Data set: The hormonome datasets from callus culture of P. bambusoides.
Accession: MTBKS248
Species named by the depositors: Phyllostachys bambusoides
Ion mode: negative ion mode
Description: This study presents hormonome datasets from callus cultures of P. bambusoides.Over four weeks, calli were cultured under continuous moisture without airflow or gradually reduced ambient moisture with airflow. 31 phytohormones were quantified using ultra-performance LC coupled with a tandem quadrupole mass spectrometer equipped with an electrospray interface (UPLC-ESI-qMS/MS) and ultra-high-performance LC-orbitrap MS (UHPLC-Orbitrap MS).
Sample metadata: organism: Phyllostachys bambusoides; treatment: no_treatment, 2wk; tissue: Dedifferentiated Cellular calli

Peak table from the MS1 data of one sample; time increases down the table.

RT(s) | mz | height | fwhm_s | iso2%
867 | 269.124 | 1.2e3 | 2 | -
867 | 269.249 | 1.5e3 | 3 | -
869 | 268.999 | 3.4e3 | 6 | -
870 | 269.159 | 3.0e3 | 2 | -
872 | 214.182 | 9.9e2 | 4 | -
873 | 209.061 | 1.1e3 | 3 | -
877 | 214.117 | 1.1e5 | 5 | -
878 | 208.985 | 1.6e3 | 16 | -
878 | 209.057 | 1.2e3 | 5 | -
879 | 214.063 | 1.1e3 | 3 | -
879 | 209.155 | 9.0e2 | 8 | -
880 | 209.077 | 3.7e3 | 5 | -
880 | 209.094 | 6.2e3 | 97 | -
882 | 214.145 | 1.1e6 | 6 | -
885 | 214.063 | 1.4e3 | 5 | -
886 | 209.067 | 1.2e4 | 148 | -
891 | 214.150 | 2.5e3 | 5 | -
891 | 214.072 | 9.9e2 | 3 | -
894 | 209.102 | 4.0e4 | 6 | -
897 | 214.109 | 2.2e4 | 7 | -
899 | 214.003 | 1.6e3 | 13 | -
899 | 209.155 | 1.3e3 | 7 | -
900 | 209.013 | 1.6e3 | 35 | -
900 | 213.952 | 6.9e2 | 2 | -
903 | 214.072 | 1.2e3 | 4 | -
906 | 209.082 | 3.3e4 | 9 | -
907 | 214.073 | 1.3e3 | 4 | -
909 | 214.117 | 5.7e4 | 5 | -
911 | 209.101 | 1.1e3 | 2 | -
912 | 214.149 | 1.1e6 | 6 | -
914 | 214.072 | 1.3e3 | 3 | -
914 | 209.119 | 2.1e4 | 9 | -
918 | 209.155 | 1.6e3 | 6 | -
918 | 214.003 | 1.4e3 | 12 | -
920 | 214.146 | 7.4e3 | 6 | -
921 | 208.985 | 1.5e3 | 13 | -
921 | 209.101 | 6.0e2 | 3 | -
927 | 214.150 | 3.6e4 | 6 | -
928 | 209.013 | 1.8e3 | 10 | -
928 | 209.057 | 1.7e3 | 9 | -
931 | 209.155 | 1.7e3 | 9 | -
931 | 214.081 | 9.0e2 | 5 | -
932 | 214.063 | 1.5e3 | 2 | -
934 | 214.072 | 1.4e3 | 18 | -
934 | 208.985 | 1.4e3 | 3 | -
939 | 209.014 | 1.5e3 | 4 | -
939 | 209.155 | 1.1e3 | 8 | -
939 | 208.985 | 1.9e3 | 2 | -
942 | 214.063 | 1.3e3 | 4 | -
943 | 213.952 | 9.1e2 | 2 | -
944 | 214.063 | 1.5e3 | 6 | -
946 | 208.985 | 1.5e3 | 5 | -
947 | 214.037 | 7.6e2 | 3 | -
949 | 213.952 | 1.0e3 | 3 | -
952 | 214.154 | 1.1e3 | 3 | -
953 | 209.005 | 6.9e3 | 149 | -
953 | 209.155 | 1.1e3 | 9 | -
953 | 214.003 | 2.0e3 | 8 | -
955 | 214.080 | 1.2e3 | 2 | -
955 | 214.150 | 7.2e2 | 4 | -
956 | 209.102 | 7.9e4 | 6 | -
956 | 214.063 | 1.5e3 | 6 | -
957 | 214.150 | 9.1e2 | 3 | -
958 | 208.985 | 1.5e3 | 14 | -
958 | 214.109 | 2.0e3 | 22 | -
959 | 209.013 | 1.5e3 | 22 | -
959 | 209.155 | 1.0e3 | 4 | -
961 | 214.154 | 1.2e3 | 4 | -
962 | 214.182 | 1.4e3 | 5 | -
962 | 214.081 | 7.9e2 | 3 | -
965 | 208.985 | 1.3e3 | 4 | -
966 | 214.154 | 1.1e3 | 3 | -
968 | 209.082 | 3.2e5 | 6 | -
969 | 209.101 | 1.5e5 | 6 | -
970 | 214.072 | 8.8e2 | 3 | -
971 | 208.985 | 1.8e3 | 8 | -
975 | 214.063 | 1.6e3 | 17 | -
978 | 214.081 | 8.4e2 | 3 | -
978 | 209.155 | 1.7e3 | 5 | -
978 | 209.057 | 1.5e3 | 14 | -
982 | 214.063 | 1.4e3 | 5 | -
983 | 214.153 | 1.9e3 | 8 | -
986 | 214.003 | 1.5e3 | 2 | -
989 | 214.145 | 9.6e4 | 6 | -
989 | 208.985 | 1.7e3 | 17 | -
990 | 209.014 | 1.3e3 | 8 | -
993 | 209.014 | 1.6e3 | 14 | -
993 | 209.101 | 9.7e2 | 4 | -
994 | 214.109 | 1.5e3 | 7 | -
996 | 209.155 | 1.6e3 | 4 | -
996 | 214.081 | 8.7e2 | 3 | -
999 | 209.009 | 2.9e3 | 58 | -
1001 | 209.057 | 2.0e3 | 14 | -
1002 | 209.155 | 6.7e2 | 3 | -
1003 | 214.153 | 2.9e3 | 11 | -
1004 | 208.985 | 1.6e3 | 11 | -
1006 | 209.046 | 6.6e3 | 27 | -
1008 | 209.102 | 1.5e3 | 9 | -
1009 | 214.080 | 9.4e2 | 3 | -
1009 | 214.003 | 1.7e3 | 16 | -
1011 | 209.014 | 1.6e3 | 12 | -
1012 | 208.940 | 4.5e3 | 105 | -
1013 | 209.155 | 2.0e3 | 8 | -
1014 | 214.072 | 1.2e3 | 6 | -
1014 | 208.936 | 9.1e2 | 3 | -
1016 | 214.063 | 1.6e3 | 10 | -
1016 | 213.952 | 1.0e3 | 3 | -
1017 | 209.021 | 1.0e3 | 2 | -
1017 | 208.936 | 7.7e2 | 2 | -
1018 | 214.036 | 8.1e2 | 5 | -
1019 | 214.072 | 1.1e3 | 2 | -
1022 | 333.229 | 3.5e3 | 4 | -
1023 | 331.119 | 6.6e4 | 5 | -
1024 | 333.099 | 1.9e3 | 3 | -
1024 | 333.219 | 1.7e3 | 4 | -
1025 | 333.183 | 3.0e3 | 5 | -
1026 | 333.147 | 2.3e3 | 7 | -
1027 | 330.984 | 1.8e3 | 9 | -
1027 | 333.023 | 1.5e3 | 3 | -
1029 | 333.120 | 3.4e3 | 6 | -
1030 | 333.208 | 2.5e3 | 6 | -
1031 | 333.111 | 1.7e3 | 2 | -
1033 | 331.140 | 9.2e3 | 30 | -
1034 | 330.984 | 2.5e3 | 4 | -
1035 | 333.147 | 2.5e3 | 11 | -
1036 | 331.119 | 1.3e5 | 6 | -
1036 | 333.126 | 2.2e3 | 4 | -
1037 | 331.250 | 3.2e4 | 5 | -
1039 | 331.167 | 2.7e3 | 18 | -
1039 | 333.183 | 1.5e3 | 3 | -
1041 | 333.111 | 2.1e3 | 9 | -
1044 | 333.182 | 1.1e3 | 3 | -
1045 | 331.156 | 1.2e4 | 8 | -
1047 | 333.111 | 1.6e3 | 3 | -
1048 | 333.031 | 9.8e3 | 6 | -
1050 | 333.100 | 1.7e3 | 3 | -
1051 | 331.240 | 3.8e6 | 7 | -
1051 | 333.245 | 3.1e4 | 6 | -
1054 | 333.192 | 8.1e4 | 7 | -
1056 | 333.229 | 4.0e3 | 5 | -
1056 | 333.110 | 2.9e3 | 3 | -
1056 | 331.192 | 7.7e3 | 5 | -
1058 | 330.984 | 1.6e3 | 3 | -
1059 | 333.156 | 5.9e3 | 55 | -
1060 | 333.099 | 2.4e3 | 4 | -
1060 | 333.183 | 1.6e3 | 4 | -
1060 | 331.131 | 2.2e3 | 2 | -
1061 | 333.245 | 1.9e4 | 5 | -
1062 | 331.240 | 2.2e6 | 6 | -
1063 | 331.167 | 4.4e3 | 4 | -
1064 | 331.204 | 2.2e3 | 6 | -
1064 | 333.182 | 1.9e3 | 6 | -
1066 | 331.104 | 5.2e3 | 48 | -
1066 | 333.147 | 2.1e3 | 12 | -
1067 | 330.984 | 1.4e3 | 4 | -
1067 | 333.229 | 3.1e3 | 6 | -
1068 | 331.192 | 1.7e3 | 5 | -
1069 | 331.131 | 2.0e3 | 9 | -
1071 | 333.031 | 2.3e3 | 4 | -
1073 | 333.182 | 2.5e3 | 5 | -
1075 | 331.177 | 1.0e5 | 7 | -
1077 | 333.228 | 2.0e3 | 3 | -
1078 | 331.070 | 3.7e3 | 5 | -
1080 | 331.204 | 1.9e3 | 10 | -
1081 | 333.168 | 2.9e6 | 6 | -
1082 | 331.192 | 2.0e3 | 7 | -
1082 | 330.984 | 1.9e3 | 2 | -
1085 | 330.984 | 2.0e3 | 11 | -
1087 | 331.140 | 8.8e3 | 31 | -
1087 | 333.023 | 2.2e3 | 5 | -
1088 | 331.204 | 1.9e3 | 6 | -
1088 | 333.284 | 3.0e3 | 7 | -
1091 | 333.183 | 1.6e3 | 2 | -
1091 | 333.207 | 1.5e3 | 2 | -
1092 | 333.120 | 4.4e3 | 7 | -
1093 | 331.250 | 4.4e4 | 6 | -
1095 | 333.192 | 1.9e4 | 11 | -
1096 | 333.075 | 3.5e3 | 11 | -
1096 | 331.177 | 6.4e4 | 8 | -
1096 | 331.000 | 1.3e4 | 89 | -
1097 | 333.208 | 2.3e3 | 3 | -
1097 | 333.023 | 1.6e3 | 2 | -
1097 | 331.118 | 8.3e3 | 10 | -
1097 | 331.155 | 1.7e4 | 12 | -
1100 | 331.131 | 1.6e3 | 3 | -
1102 | 331.240 | 9.2e3 | 9 | -
1104 | 333.120 | 3.8e3 | 10 | -
1104 | 333.208 | 1.5e3 | 4 | -
1104 | 333.157 | 5.3e3 | 23 | -
1105 | 333.229 | 5.7e3 | 11 | -
1107 | 331.167 | 3.6e3 | 4 | -
1107 | 330.984 | 2.1e3 | 4 | -
1107 | 331.192 | 1.6e3 | 5 | -
1107 | 333.147 | 2.4e3 | 5 | -
1108 | 331.203 | 2.3e3 | 14 | -
1111 | 322.071 | 3.2e3 | 5 | -
1112 | 328.120 | 3.3e3 | 4 | -
1116 | 328.140 | 2.7e3 | 4 | -
1119 | 328.157 | 1.6e3 | 2 | -
1121 | 328.177 | 9.9e3 | 8 | -
1121 | 328.089 | 1.3e3 | 3 | -
1125 | 328.242 | 4.1e3 | 4 | -
1125 | 328.238 | 3.5e3 | 3 | -
1126 | 328.202 | 4.0e3 | 5 | -
1126 | 328.248 | 2.2e3 | 8 | -
1126 | 322.187 | 1.1e3 | 2 | -
1129 | 328.117 | 2.7e3 | 5 | -
1129 | 328.127 | 1.6e3 | 2 | -
1132 | 322.094 | 1.4e3 | 2 | -
1132 | 328.222 | 7.1e5 | 14 | -
1139 | 328.249 | 2.0e3 | 3 | -
1141 | 322.203 | 8.6e3 | 8 | -
1145 | 328.149 | 4.4e3 | 8 | -
1147 | 328.249 | 2.9e3 | 8 | -
1149 | 322.130 | 7.2e3 | 8 | -
1151 | 322.151 | 2.2e3 | 3 | -
1152 | 322.094 | 3.1e3 | 11 | -
1152 | 328.120 | 2.1e3 | 5 | -
1154 | 328.167 | 1.2e3 | 2 | -
1158 | 328.222 | 3.9e5 | 13 | -
1158 | 322.151 | 1.3e3 | 2 | -
1160 | 328.119 | 2.0e3 | 2 | -
1161 | 322.175 | 1.1e4 | 19 | -
1161 | 328.089 | 1.3e3 | 2 | -
1163 | 322.211 | 2.3e3 | 8 | -
1164 | 328.177 | 3.3e3 | 8 | -
1166 | 322.094 | 1.9e3 | 2 | -
1168 | 328.120 | 1.6e3 | 3 | -
1169 | 322.130 | 1.7e4 | 8 | -
1171 | 322.166 | 6.2e3 | 8 | -
1174 | 328.223 | 5.9e6 | 6 | -
1177 | 322.203 | 2.8e4 | 8 | -
1180 | 322.115 | 1.5e3 | 2 | -
1182 | 322.212 | 1.3e3 | 3 | -
1185 | 322.130 | 2.2e3 | 3 | -
1189 | 328.249 | 3.2e3 | 14 | -
1191 | 322.166 | 2.0e3 | 3 | -
1193 | 328.177 | 1.4e3 | 3 | -
1195 | 328.119 | 2.6e3 | 2 | -
1197 | 322.211 | 5.1e3 | 5 | -
1204 | 322.136 | 2.6e4 | 8 | -
1204 | 328.149 | 3.0e3 | 8 | -
1205 | 328.140 | 2.8e3 | 15 | -
1210 | 322.166 | 2.2e3 | 30 | -
1210 | 328.177 | 2.0e3 | 6 | -
1210 | 328.149 | 1.9e3 | 4 | -
1211 | 322.094 | 1.3e3 | 3 | -
1227 | 328.156 | 3.2e3 | 5 | -
